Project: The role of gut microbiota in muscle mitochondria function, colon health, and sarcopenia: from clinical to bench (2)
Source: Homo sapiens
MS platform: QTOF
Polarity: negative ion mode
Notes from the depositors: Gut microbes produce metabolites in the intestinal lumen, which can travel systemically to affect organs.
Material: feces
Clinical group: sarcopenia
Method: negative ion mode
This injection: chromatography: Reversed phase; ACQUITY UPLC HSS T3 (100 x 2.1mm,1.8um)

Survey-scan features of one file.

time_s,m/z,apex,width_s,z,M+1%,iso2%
173,311.124,4.4e2,2,-,-,-
173,171.066,4.2e2,2,-,-,-
173,259.118,3.8e2,5,-,-,-
173,197.903,3.2e2,10,-,-,-
174,179.841,6.7e2,12,-,-,-
174,135.046,3.5e2,10,-,-,-
174,165.055,3.2e2,2,-,-,-
175,195.933,4.2e2,12,-,-,-
175,201.888,3.7e2,11,-,-,-
175,243.898,3.9e2,4,-,-,-
176,363.144,5.5e2,8,-,-,-
176,189.114,3.3e2,4,-,-,-
176,321.101,3.2e2,4,-,-,-
176,227.092,3.2e2,2,-,-,-
176,215.083,1.6e3,3,-,-,-
176,396.177,5.9e2,2,-,-,-
176,309.065,5.8e2,4,-,-,-
176,181.014,5.8e2,13,-,-,-
176,274.027,4.9e2,3,-,-,-
176,318.017,4.6e2,3,-,-,-
176,184.883,3.3e2,5,-,-,-
177,162.056,1.3e3,3,-,-,-
177,445.152,7.4e2,4,-,-,-
177,137.025,6.6e2,14,-,-,-
177,160.040,5.9e2,3,-,-,-
177,289.111,4.7e2,2,-,-,-
177,251.031,4.1e2,2,-,-,-
177,170.082,3.1e2,2,-,-,-
177,261.126,2.7e2,5,-,-,-
177,175.098,6.0e2,3,-,-,-
177,162.807,3.3e2,4,-,-,-
178,630.297,1.1e3,3,-,-,-
178,269.102,4.4e2,4,-,-,-
178,361.092,4.0e2,4,-,-,-
178,171.066,8.4e2,3,-,-,-
178,281.856,4.3e2,2,-,-,-
178,983.989,2.7e2,7,-,-,-
179,119.018,1.4e3,3,-,-,-
179,149.060,1.1e3,3,-,-,-
179,201.077,8.6e2,4,-,-,-
179,319.930,7.3e2,3,-,-,-
179,321.927,5.8e2,3,-,-,-
179,279.859,4.8e2,3,-,-,-
179,261.892,2.8e2,2,-,-,-
179,261.088,5.9e2,7,-,-,-
179,240.052,5.1e2,4,-,-,-
179,167.071,3.5e2,2,-,-,-
180,311.089,6.1e2,5,-,-,-
180,307.085,4.1e2,8,-,-,-
180,243.171,3.3e2,2,-,-,-
180,190.037,8.2e2,5,-,-,-
180,93.035,4.1e2,8,-,-,-
180,357.213,4.1e2,3,-,-,-
181,323.117,5.7e2,9,-,-,-
182,251.096,1.0e3,4,-,-,-
182,268.059,9.0e2,3,-,-,-
182,347.918,8.0e2,3,-,-,-
182,303.031,7.4e2,4,-,-,-
182,82.071,5.8e2,2,-,-,-
182,341.070,3.9e2,2,-,-,-
182,203.832,3.2e2,8,-,-,-
182,182.076,1.6e3,3,-,-,-
182,265.083,5.7e2,2,-,-,-
182,241.041,5.5e2,3,-,-,-
182,303.144,4.5e2,4,-,-,-
183,143.071,1.1e3,44,-,-,-
183,347.114,6.5e2,10,-,-,-
183,365.127,6.0e2,6,-,-,-
183,363.144,3.9e2,3,-,-,-
183,344.182,4.2e2,3,-,-,-
183,227.092,3.2e2,5,-,-,-
183,371.229,3.1e2,2,-,-,-
183,371.884,2.9e2,2,-,-,-
184,283.118,1.1e3,5,-,-,-
184,260.009,7.2e2,3,-,-,-
184,196.062,4.3e2,2,-,-,-
184,232.989,4.0e2,2,-,-,-
184,181.049,1.5e3,3,-,-,-
184,95.051,9.3e2,3,-,-,-
184,259.118,8.5e2,3,-,-,-
184,243.124,8.3e2,4,-,-,-
184,323.901,7.1e2,3,-,-,-
184,279.015,7.0e2,3,-,-,-
184,363.118,6.3e2,4,-,-,-
184,244.042,5.6e2,3,-,-,-
184,81.035,4.8e2,2,-,-,-
184,135.046,4.5e2,3,-,-,-
184,217.025,4.0e2,2,-,-,-
184,384.934,3.7e2,46,-,-,-
184,357.085,3.6e2,2,-,-,-
184,265.074,3.3e2,2,-,-,-
185,209.046,7.3e2,6,-,-,-
185,349.139,6.2e2,2,-,-,-
185,185.108,3.0e2,2,-,-,-
185,325.048,6.1e2,2,-,-,-
186,325.092,3.9e2,2,-,-,-
187,151.040,8.3e2,3,-,-,-
187,419.168,7.3e2,3,-,-,-
187,411.087,6.1e2,3,-,-,-
187,383.137,4.3e2,2,-,-,-
187,109.030,1.1e3,4,-,-,-
187,495.153,8.0e2,3,-,-,-
187,482.163,5.2e2,2,-,-,-
187,158.082,4.8e2,2,-,-,-
187,517.135,4.1e2,3,-,-,-
187,379.175,3.4e2,2,-,-,-
188,201.113,1.9e3,3,-,-,-
188,330.098,5.0e2,3,-,-,-
188,165.913,3.8e2,15,-,-,-
188,503.190,3.4e2,3,-,-,-
189,343.103,5.6e2,3,-,-,-
189,201.889,4.4e2,26,-,-,-
189,241.065,7.0e2,3,-,-,-
189,243.897,4.1e2,12,-,-,-
189,195.933,3.9e2,27,-,-,-
190,411.106,1.2e3,2,-,-,-
190,375.129,9.4e2,3,-,-,-
190,255.088,8.2e2,3,-,-,-
190,438.126,7.2e2,2,-,-,-
190,473.099,4.1e2,2,-,-,-
190,197.903,3.4e2,14,-,-,-
190,413.104,4.5e2,2,-,-,-
190,227.129,4.0e2,2,-,-,-
190,303.087,3.7e2,5,-,-,-
191,283.081,7.5e2,3,-,-,-
191,141.017,4.9e2,26,-,-,-
191,94.030,4.0e2,5,-,-,-
191,333.098,3.6e2,2,-,-,-
191,131.071,3.5e2,4,-,-,-
191,195.067,3.3e2,3,-,-,-
191,614.180,3.0e2,2,-,-,-
191,145.862,3.5e2,10,-,-,-
191,393.893,2.9e2,24,-,-,-
191,119.037,2.7e2,6,-,-,-
192,213.078,1.1e3,3,-,-,-
192,352.130,3.1e2,9,-,-,-
192,220.061,1.5e3,7,-,-,-
192,383.207,1.2e3,3,-,-,-
192,394.113,5.8e2,3,-,-,-
192,367.095,5.8e2,2,-,-,-
192,413.156,5.1e2,2,-,-,-
192,170.072,4.4e2,2,-,-,-
192,267.090,4.0e2,4,-,-,-
192,419.183,3.2e2,2,-,-,-
192,446.202,3.2e2,2,-,-,-
193,331.119,7.6e2,3,-,-,-
193,287.102,5.7e2,3,-,-,-
193,198.906,2.9e2,5,-,-,-
193,179.841,5.0e2,51,-,-,-
193,347.121,4.8e2,9,-,-,-
193,955.967,2.7e2,8,-,-,-
194,281.027,5.7e2,2,-,-,-
194,236.057,3.6e2,2,-,-,-
194,291.989,3.4e2,5,-,-,-
194,231.069,1.1e3,3,-,-,-
194,162.807,3.0e2,6,-,-,-
194,363.113,2.9e2,5,-,-,-
195,363.144,1.0e3,6,-,-,-
195,260.068,4.6e2,4,-,-,-
195,493.290,1.9e3,3,1,34,-
196,327.051,6.6e2,3,-,-,-
196,241.108,6.5e2,5,-,-,-
196,407.100,6.1e2,4,-,-,-
196,225.112,4.8e2,5,-,-,-
196,423.038,3.6e2,4,-,-,-
197,203.093,6.8e2,3,-,-,-
197,279.057,5.2e2,2,-,-,-
197,444.186,4.8e2,2,-,-,-
197,339.110,3.4e2,5,-,-,-
197,215.093,1.2e3,4,-,-,-
197,137.061,9.0e2,3,-,-,-
197,381.191,8.8e2,3,-,-,-
197,203.129,4.3e2,2,-,-,-
197,135.045,4.1e2,5,-,-,-
198,193.816,3.4e2,3,-,-,-
198,232.975,3.4e2,4,-,-,-
198,303.094,2.8e2,3,-,-,-
199,261.134,4.2e2,2,-,-,-
199,189.858,4.0e2,16,-,-,-
199,229.144,3.6e2,2,-,-,-
199,625.212,5.1e2,2,-,-,-
199,377.091,3.3e2,3,-,-,-
200,623.195,5.2e2,3,-,-,-
200,455.099,4.0e2,3,-,-,-
200,223.061,3.4e2,2,-,-,-
200,222.077,1.1e3,4,-,-,-
200,157.087,7.5e2,6,-,-,-
200,108.046,7.5e2,2,-,-,-
200,403.188,4.8e2,2,-,-,-
200,329.068,3.5e2,5,-,-,-
201,165.020,8.4e2,3,-,-,-
201,115.077,8.2e2,3,-,-,-
201,430.206,6.8e2,2,-,-,-
201,137.025,3.6e2,5,-,-,-
201,151.040,3.2e2,3,-,-,-
201,311.881,1.5e3,3,-,-,-
201,121.030,1.2e3,4,-,-,-
201,313.878,1.2e3,3,-,-,-
201,479.238,8.7e2,3,-,-,-
201,277.129,3.8e2,3,-,-,-
202,353.115,1.9e3,3,1,23,30
202,164.836,1.4e3,135,-,-,-
202,93.035,5.9e2,3,-,-,-
202,139.040,5.8e2,2,-,-,-
202,333.133,5.7e2,2,-,-,-
202,479.977,4.7e2,3,-,-,-
202,119.037,3.7e2,2,-,-,-
202,129.056,3.4e2,3,-,-,-
202,257.130,1.0e3,2,-,-,-
202,345.107,1.0e3,3,-,-,-
202,128.051,9.9e2,3,-,-,-
202,350.892,7.5e2,2,-,-,-
202,152.036,6.0e2,3,-,-,-
202,295.084,5.6e2,5,-,-,-
202,477.980,5.4e2,3,-,-,-
202,415.106,4.9e2,2,-,-,-
202,190.051,4.7e2,3,-,-,-
202,118.066,4.2e2,2,-,-,-
202,315.876,3.9e2,2,-,-,-
202,303.051,2.9e2,4,-,-,-
203,221.046,1.3e3,3,-,-,-
203,133.066,6.3e2,3,-,-,-
203,352.889,5.8e2,2,-,-,-
203,287.129,4.2e2,3,-,-,-
203,239.095,1.5e3,3,-,-,-
203,361.056,9.9e2,3,-,-,-
203,367.095,5.9e2,6,-,-,-
203,343.082,4.3e2,4,-,-,-
203,193.815,2.9e2,4,-,-,-
204,171.066,6.7e2,6,-,-,-
204,493.291,5.4e2,3,-,-,-
204,261.133,5.2e2,10,-,-,-
204,158.847,4.1e2,53,-,-,-
204,199.098,7.5e2,7,-,-,-
204,201.802,6.9e2,93,-,-,-
204,241.107,4.8e2,3,-,-,-
204,220.846,3.9e2,18,-,-,-
204,115.041,3.7e2,3,-,-,-
204,239.059,3.6e2,2,-,-,-
204,281.248,3.4e2,4,-,-,-
205,223.842,6.2e2,28,-,-,-
205,222.952,5.1e2,40,-,-,-
205,372.213,5.1e2,7,-,-,-
205,90.987,1.5e3,7,-,-,-
205,178.965,1.1e3,7,-,-,-
205,301.116,6.5e2,3,-,-,-
205,319.130,3.6e2,2,-,-,-
205,165.913,3.3e2,2,-,-,-
205,237.079,3.2e2,3,-,-,-
205,197.903,3.1e2,7,-,-,-
206,225.080,8.6e2,4,-,-,-
206,329.101,7.5e2,4,-,-,-
206,333.098,5.6e2,4,-,-,-
206,85.066,5.5e2,8,-,-,-
206,375.108,5.0e2,12,-,-,-
206,394.113,9.4e2,7,-,-,-
206,343.103,9.0e2,4,-,-,-
206,429.086,4.5e2,2,-,-,-
206,259.118,4.0e2,13,-,-,-
206,305.111,3.7e2,2,-,-,-
206,365.159,3.6e2,2,-,-,-
206,426.040,2.9e2,2,-,-,-
207,426.140,9.2e2,3,-,-,-
207,80.966,9.1e2,8,-,-,-
207,376.105,3.4e2,2,-,-,-
207,230.140,1.9e3,3,-,-,-
207,399.121,9.8e2,3,-,-,-
207,347.078,5.6e2,8,-,-,-
207,410.072,4.5e2,5,-,-,-
207,525.983,3.8e2,2,-,-,-
207,401.119,3.7e2,2,-,-,-
208,323.113,8.3e2,4,-,-,-
208,160.040,6.6e2,3,-,-,-
208,445.044,3.1e2,3,-,-,-
208,287.093,2.9e2,3,-,-,-
209,247.118,1.9e3,4,-,-,-
209,217.108,1.4e3,5,-,-,-
209,229.145,1.0e3,3,-,-,-
209,257.140,4.8e2,3,-,-,-
209,254.103,3.8e2,2,-,-,-
209,955.968,3.1e2,4,-,-,-
209,295.084,5.9e2,5,-,-,-
209,295.122,5.6e2,3,-,-,-
209,345.098,4.8e2,8,-,-,-
209,315.108,4.6e2,4,-,-,-
209,185.082,4.0e2,3,-,-,-
209,243.897,3.6e2,10,-,-,-
209,333.061,3.6e2,18,-,-,-
209,983.990,2.9e2,6,-,-,-
210,203.129,1.4e3,3,-,-,-
210,259.816,1.0e3,59,-,-,-
210,201.834,6.1e2,60,-,-,-
210,172.098,5.2e2,3,-,-,-
210,171.103,4.2e2,6,-,-,-
210,232.059,6.6e2,6,-,-,-
210,398.119,4.3e2,3,-,-,-
211,225.113,5.3e2,4,-,-,-
211,144.031,4.4e2,2,-,-,-
211,541.334,1.5e3,3,1,35,-
211,327.106,8.6e2,2,-,-,-
211,144.045,5.9e2,2,-,-,-
211,367.988,5.6e2,3,-,-,-
211,265.106,4.5e2,2,-,-,-
211,403.964,4.3e2,2,-,-,-
212,355.186,4.3e2,3,-,-,-
212,369.986,3.8e2,2,-,-,-
212,281.248,2.9e2,5,-,-,-
212,201.113,1.6e3,5,-,-,-
212,203.832,5.1e2,44,-,-,-
213,309.100,1.5e3,28,-,-,-
213,127.077,5.3e2,8,-,-,-
213,293.106,4.7e2,3,-,-,-
213,119.037,4.3e2,23,-,-,-
213,271.154,4.2e2,3,-,-,-
213,215.092,8.5e2,5,-,-,-
213,263.058,5.9e2,5,-,-,-
213,287.186,5.9e2,2,-,-,-
213,369.166,5.8e2,11,-,-,-
213,323.118,3.8e2,3,-,-,-
213,510.186,3.7e2,2,-,-,-
214,325.140,6.4e2,3,-,-,-
214,229.107,3.4e2,3,-,-,-
214,341.121,5.8e2,2,-,-,-
214,260.009,5.7e2,2,-,-,-
214,981.016,3.4e2,37,-,-,-
215,285.928,2.0e3,4,-,-,-
215,383.127,1.2e3,3,-,-,-
215,244.043,1.1e3,3,-,-,-
215,323.901,9.7e2,3,-,-,-
215,217.024,6.6e2,2,-,-,-
215,445.116,5.8e2,2,-,-,-
215,392.134,4.0e2,4,-,-,-
215,385.124,3.6e2,2,-,-,-
215,410.144,1.6e3,3,1,25,-
215,448.008,1.2e3,3,-,-,-
215,323.145,4.9e2,3,-,-,-
216,169.050,1.8e3,3,-,-,-
216,329.123,9.5e2,4,-,-,-
216,446.011,9.3e2,4,-,-,-
216,379.175,7.9e2,3,-,-,-
216,287.925,6.8e2,12,-,-,-
216,279.087,4.7e2,2,-,-,-
216,450.005,3.6e2,2,-,-,-
216,146.061,1.4e3,3,-,-,-
216,365.160,7.3e2,2,-,-,-
216,429.117,3.2e2,2,-,-,-
217,144.045,1.1e3,3,-,-,-
217,305.106,9.2e2,6,-,-,-
217,359.123,3.6e2,2,-,-,-
217,844.385,1.9e3,3,1,38,-
217,119.053,1.5e3,23,-,-,-
217,319.129,5.4e2,3,-,-,-
217,187.098,3.7e2,4,-,-,-
217,255.124,3.0e2,3,-,-,-
218,361.139,1.5e3,2,1,23,-
218,345.097,5.8e2,5,-,-,-
218,97.961,2.9e2,2,-,-,-
218,170.885,2.8e2,6,-,-,-
218,146.966,1.1e3,22,-,-,-
218,361.091,3.2e2,2,-,-,-
218,189.858,3.2e2,4,-,-,-
218,227.093,3.2e2,3,-,-,-
218,229.108,3.1e2,2,-,-,-
218,201.888,3.0e2,3,-,-,-
219,983.990,3.5e2,12,-,-,-
219,331.083,3.3e2,3,-,-,-
219,343.102,3.3e2,5,-,-,-
219,333.097,1.2e3,3,-,-,-
219,375.143,1.0e3,3,-,-,-
219,261.161,7.9e2,6,-,-,-
219,696.322,5.0e2,2,-,-,-
219,313.071,4.7e2,3,-,-,-
219,301.070,3.8e2,3,-,-,-
219,193.816,3.2e2,13,-,-,-
220,253.072,1.2e3,3,-,-,-
220,386.156,6.6e2,7,-,-,-
220,361.132,6.5e2,5,-,-,-
220,209.082,6.1e2,4,-,-,-
220,483.095,3.8e2,3,-,-,-
220,421.127,3.7e2,4,-,-,-
220,423.168,3.1e2,2,-,-,-
220,261.134,3.0e2,9,-,-,-
220,259.145,1.1e3,3,-,-,-
220,357.121,1.0e3,3,-,-,-
220,384.140,9.2e2,3,-,-,-
220,136.077,8.6e2,6,-,-,-
220,277.155,4.5e2,2,-,-,-
220,261.043,3.8e2,2,-,-,-
220,271.948,3.6e2,6,-,-,-
220,485.204,3.2e2,3,-,-,-
220,263.058,3.2e2,3,-,-,-
221,387.969,1.4e3,3,-,-,-
221,351.993,1.2e3,3,-,-,-
221,419.111,4.5e2,2,-,-,-
221,269.951,4.4e2,22,-,-,-
221,549.126,4.0e2,4,-,-,-
221,319.082,3.5e2,2,-,-,-
221,511.161,2.7e2,4,-,-,-
222,389.967,1.3e3,3,-,-,-
222,486.129,9.4e2,5,1,37,-
